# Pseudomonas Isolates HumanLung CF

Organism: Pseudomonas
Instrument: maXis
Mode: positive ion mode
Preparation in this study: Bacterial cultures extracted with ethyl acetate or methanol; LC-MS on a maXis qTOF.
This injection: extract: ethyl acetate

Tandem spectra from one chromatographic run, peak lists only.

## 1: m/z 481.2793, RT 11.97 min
    125.0619/282
    129.9915/308
    145.0788/327
    217.1032/269
    229.0997/352
    232.0000/295
    240.2273/308
    256.2735/295
    295.1803/250
    301.1375/237
    327.3602/314
    334.1924/237
    365.9438/276
    378.0938/269
    411.2271/244
    420.7557/391
    434.7760/558
    441.2953/1000
    442.3003/263
    445.9283/327
    478.2330/519
    479.3159/301

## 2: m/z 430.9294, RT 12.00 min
    99.0512/55
    129.9917/49
    158.9656/121
    181.0801/53
    184.1157/129
    202.9807/59
    226.9497/1000
    227.9563/118
    231.0880/63
    253.0572/52
    263.1582/52
    311.2940/53
    362.9244/59
    376.2123/52
    397.0321/74
    415.2545/132
    428.3983/63
    429.1827/93
    429.2442/62
    429.2829/49
    429.3199/282
    429.3832/80

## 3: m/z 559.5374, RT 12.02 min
    135.0025/600
    137.9757/1000
    140.0754/672
    226.9550/572
    283.2726/586
    285.1331/772
    288.1560/600
    310.3780/600
    312.9775/629
    347.1670/700
    381.3234/586
    391.1895/600
    431.7112/629
    441.2931/586
    517.4898/643
    526.8333/657
    556.3691/757
    556.5645/686
    556.7023/743
    557.3356/886
    557.4303/886
    557.8344/986

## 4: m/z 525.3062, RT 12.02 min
    108.0780/125
    253.0695/113
    257.1023/117
    270.2838/135
    271.1548/140
    325.0566/217
    325.1642/120
    418.3632/117
    426.9658/147
    437.2563/113
    456.9153/120
    466.6512/130
    476.2878/147
    491.8876/125
    509.3931/168
    522.3179/215
    522.5639/545
    522.5948/1000
    522.6945/128
    523.2858/162
    523.4416/145
    523.6003/917

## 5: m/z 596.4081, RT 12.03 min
    117.0180/515
    122.1001/563
    134.0909/427
    209.0347/476
    217.0999/476
    226.9494/787
    256.9970/466
    284.9764/505
    311.2901/758
    312.2914/476
    321.9824/476
    331.1801/427
    336.3164/505
    404.9125/486
    411.3965/437
    445.6929/466
    483.9063/447
    525.2921/1000
    592.8521/447
    593.1186/427
    594.3375/476
    594.3915/534

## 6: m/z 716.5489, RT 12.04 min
    97.0729/112
    121.0996/194
    135.0026/145
    136.0148/102
    164.0114/175
    177.1615/102
    238.2283/126
    280.2681/187
    282.2807/102
    302.2262/116
    309.9857/159
    378.2486/122
    380.2403/104
    497.2820/100
    575.5042/1000
    576.5027/222
    577.5150/291
    583.9379/98
    641.4427/102
    712.4301/169
    713.5006/118
    714.5263/124

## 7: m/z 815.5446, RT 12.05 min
    135.0065/438
    141.1277/388
    145.9429/380
    180.0426/372
    226.9518/992
    253.0285/479
    265.2505/421
    266.0429/554
    267.1757/504
    373.2808/388
    375.2054/438
    389.2401/372
    430.3440/372
    516.3591/430
    542.9440/413
    575.5002/1000
    576.5072/512
    649.9266/405
    751.9236/512
    800.5576/405
    812.5693/471
    813.5812/405

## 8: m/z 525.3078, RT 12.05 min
    94.9827/112
    108.0801/112
    142.1673/127
    166.0935/116
    210.8424/103
    214.7726/112
    227.1943/101
    269.9538/120
    270.2787/105
    270.3234/101
    270.9682/112
    296.3298/97
    321.0442/105
    375.7644/94
    455.2498/94
    456.9708/116
    457.1920/92
    479.2519/92
    522.3264/99
    522.5889/1000
    523.2787/140
    523.5997/399

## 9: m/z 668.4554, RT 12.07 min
    130.9506/69
    226.1129/67
    240.1145/121
    241.1228/146
    244.9192/68
    265.1468/79
    311.1077/67
    337.1328/75
    381.1177/64
    460.8753/80
    495.3537/72
    579.8820/75
    583.2313/72
    629.3726/1000
    630.3773/389
    630.4368/83
    631.3829/104
    648.7858/77
    665.5328/188
    666.4188/224
    666.5298/120
    666.5662/173

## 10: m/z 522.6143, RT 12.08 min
    108.0822/431
    157.0824/461
    227.2033/618
    232.1365/520
    240.8847/422
    265.1662/422
    283.1857/412
    284.2945/500
    311.7362/568
    318.0174/441
    328.2069/470
    387.2484/412
    397.2617/422
    438.1806/490
    457.2771/412
    504.3306/559
    518.3096/412
    519.2432/470
    519.3155/470
    519.5046/441
    520.2230/422
    520.3427/1000

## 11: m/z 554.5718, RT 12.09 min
    127.0768/149
    177.1068/135
    216.9279/167
    217.1025/135
    270.2776/339
    271.2820/333
    288.2788/152
    298.3069/365
    311.2927/1000
    339.7767/187
    374.4266/170
    387.8040/161
    420.8816/161
    465.2418/164
    484.4398/146
    495.4901/155
    534.0962/140
    549.4067/143
    551.3557/500
    551.6301/257
    552.3602/938
    552.6485/164

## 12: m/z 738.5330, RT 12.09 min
    120.9660/338
    121.1022/351
    129.9868/530
    146.0244/410
    164.0077/682
    222.9551/338
    226.9674/344
    301.2233/351
    429.0894/371
    469.9256/444
    472.9428/358
    498.9997/331
    575.5015/1000
    598.4943/424
    599.4761/563
    669.4111/364
    696.4645/629
    734.4582/358
    735.4780/444
    735.5595/404
    736.4900/338
    736.7606/338

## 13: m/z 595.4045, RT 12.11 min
    203.0624/495
    217.1118/524
    232.9159/418
    265.9667/418
    270.9737/534
    305.1418/418
    309.9864/476
    310.3202/495
    311.2230/660
    320.8605/456
    342.2201/447
    352.8956/476
    391.8859/495
    496.2833/534
    510.2813/476
    525.2864/1000
    549.3461/437
    570.5992/495
    593.3250/447
    593.4004/709
    593.4960/728
    593.9031/573

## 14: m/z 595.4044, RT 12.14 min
    127.0387/527
    156.0713/427
    158.9686/409
    173.0733/409
    187.0589/427
    257.2679/582
    296.1203/400
    311.3037/391
    319.1462/473
    326.1081/391
    407.0408/718
    428.9410/409
    429.2790/373
    461.4171/518
    484.4661/418
    525.2908/1000
    526.2994/436
    551.3415/382
    592.4896/664
    593.3535/991
    593.4522/464
    593.5121/564

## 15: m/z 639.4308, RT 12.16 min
    122.0986/441
    155.0736/309
    157.1220/382
    214.1252/331
    228.1335/346
    287.1803/449
    288.1657/324
    311.2966/353
    378.9214/434
    382.0302/316
    386.2615/316
    408.0408/338
    438.1339/324
    557.2039/316
    569.0648/316
    569.3067/1000
    569.3753/419
    570.3078/346
    573.2732/331
    595.3342/324
    604.3936/404
    636.5022/375

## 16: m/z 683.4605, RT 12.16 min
    136.0865/318
    137.0724/371
    232.0966/488
    241.1213/818
    283.0411/300
    285.0129/418
    334.1445/359
    341.0194/365
    355.0685/536
    357.0638/306
    360.2597/341
    412.3083/312
    429.0886/1000
    442.8026/306
    482.9474/318
    495.2508/382
    613.3391/406
    617.5040/359
    618.5230/371
    680.4307/488
    680.9818/335
    681.4116/547

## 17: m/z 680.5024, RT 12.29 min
    147.1154/47
    226.9520/52
    242.1221/39
    307.1065/74
    327.0777/55
    383.1387/88
    439.2039/334
    440.2070/109
    495.2663/975
    496.2662/171
    497.2712/113
    551.3260/335
    552.3290/156
    607.3903/72
    608.3948/63
    617.5088/37
    663.4546/1000
    664.3835/37
    664.4562/365
    665.4596/160
    666.4592/72
    670.9593/37

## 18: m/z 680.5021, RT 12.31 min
    240.1125/49
    241.1234/38
    281.0605/35
    327.0809/45
    383.1420/48
    439.2019/296
    440.2036/97
    495.2666/857
    496.2679/347
    497.2703/80
    551.3269/332
    552.3309/127
    607.3895/62
    608.3923/60
    663.4529/1000
    663.5577/55
    664.4583/570
    665.4597/57
    666.4651/30
    677.4467/45
    678.4949/56

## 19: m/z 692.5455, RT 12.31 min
    226.9562/139
    281.2695/127
    282.2767/167
    422.8814/141
    423.9337/145
    439.2019/347
    495.2676/901
    496.2706/145
    549.4902/687
    550.4976/258
    551.3245/460
    551.5002/1000
    552.3297/181
    552.5063/571
    607.3932/161
    663.4511/720
    664.4529/236
    688.4514/173
    689.3085/206
    689.4561/135
    689.5522/121
    690.5327/165

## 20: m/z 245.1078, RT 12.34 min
    82.0301/939
    159.0674/878
    202.1252/878
    209.1181/1000
    215.1780/837
    243.0879/714
    243.1209/878

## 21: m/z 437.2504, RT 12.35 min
    155.8058/678
    184.8886/695
    199.0958/610
    226.9518/830
    247.1414/746
    281.7779/610
    299.1280/627
    340.1517/695
    355.1465/830
    368.2199/593
    381.3354/712
    387.2957/763
    388.4085/864
    390.8987/593
    401.9355/797
    403.0173/610
    419.1209/712
    421.3521/695
    434.0962/644
    434.1915/627
    434.2247/1000
    435.2162/864

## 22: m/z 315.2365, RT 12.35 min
    103.0534/220
    121.9573/244
    155.9176/256
    174.0568/303
    175.0594/435
    186.0511/274
    187.0975/238
    197.8876/214
    202.0858/292
    205.1778/298
    224.0384/220
    245.0719/220
    288.1090/226
    296.2888/476
    313.1737/452
    313.2075/1000

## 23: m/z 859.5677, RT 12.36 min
    198.9725/196
    201.0741/1000
    202.0757/201
    241.1443/192
    257.0971/406
    270.0080/201
    273.2495/214
    327.2237/201
    413.2054/219
    414.0729/205
    415.1344/210
    441.2978/232
    580.2897/219
    586.3351/255
    685.4235/245
    728.4576/250
    791.4748/281
    792.4944/281
    846.9248/196
    856.6777/237
    857.4556/245
    857.5283/250

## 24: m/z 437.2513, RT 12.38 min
    141.1279/750
    145.0431/808
    197.9745/904
    210.2018/673
    288.1937/865
    299.0422/692
    338.1183/750
    369.0896/846
    417.2567/750
    419.2964/962
    435.1740/1000
    435.2128/750

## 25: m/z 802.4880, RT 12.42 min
    244.1137/532
    255.0109/341
    400.1945/341
    435.1969/411
    441.2982/383
    480.2506/341
    490.2582/525
    547.2885/348
    596.2927/965
    597.3675/362
    598.5060/376
    663.8624/397
    665.4860/376
    698.4656/383
    734.4780/362
    736.4923/1000
    737.4834/780
    737.5175/780
    762.5524/348
    799.4809/660
    800.4771/731
    800.5552/447

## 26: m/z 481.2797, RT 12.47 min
    125.1423/287
    144.0791/500
    216.9421/312
    261.1353/410
    277.9106/295
    295.9438/385
    303.1510/361
    317.0819/352
    318.9270/369
    322.1902/525
    391.1904/287
    409.3578/344
    412.0959/287
    413.2641/320
    414.0127/295
    441.2935/1000
    446.2910/459
    452.2414/344
    466.3343/328
    478.2689/312
    478.3037/336
    479.2160/336

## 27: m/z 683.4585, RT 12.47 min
    128.1022/500
    164.0818/500
    218.0895/435
    223.0897/472
    243.1324/453
    253.1524/435
    287.1511/472
    340.2843/472
    346.3268/518
    397.3379/472
    439.2188/444
    467.8222/444
    495.2644/676
    597.3345/435
    643.3922/824
    644.4011/472
    651.0646/592
    656.4269/574
    664.4514/796
    679.1270/463
    680.4352/990
    681.4324/1000

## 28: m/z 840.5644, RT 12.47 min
    146.0803/126
    204.9903/117
    217.1133/135
    218.1078/130
    226.9525/476
    248.0316/363
    250.0357/119
    266.0396/1000
    266.2631/164
    267.0331/153
    395.2781/122
    430.9292/122
    495.8685/117
    498.8994/164
    566.8881/294
    576.4863/126
    771.4849/177
    772.4769/146
    780.4800/146
    782.4948/184
    802.4606/195
    837.4993/115

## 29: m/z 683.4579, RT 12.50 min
    158.9610/604
    223.0894/523
    240.1092/1000
    263.1162/721
    298.2993/616
    310.3153/616
    321.2476/581
    381.1374/570
    429.0822/546
    439.1936/709
    455.3732/616
    495.2774/709
    496.2224/581
    496.2749/581
    547.4568/686
    613.3378/884
    614.3317/546
    617.5107/628
    629.4306/604
    643.3785/535
    663.4389/570
    681.3979/651

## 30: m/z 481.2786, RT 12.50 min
    276.1616/575
    313.2313/630
    315.1570/630
    324.2861/534
    441.0136/507
    441.2923/1000
    442.2989/877
    443.9057/480
    446.2774/521
    478.7296/548
    479.1992/534
    479.2384/931
    479.3698/493
    479.4072/562

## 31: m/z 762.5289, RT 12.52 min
    138.1492/59
    167.9853/104
    184.0807/386
    185.0847/50
    185.9983/118
    226.9593/68
    301.2215/54
    327.2393/119
    415.2350/133
    435.2053/61
    441.2525/283
    442.2643/60
    463.2387/55
    478.2358/47
    480.2691/169
    506.2687/88
    507.2870/50
    575.5293/72
    758.5822/48
    759.4911/79
    760.5108/230
    762.5270/1000
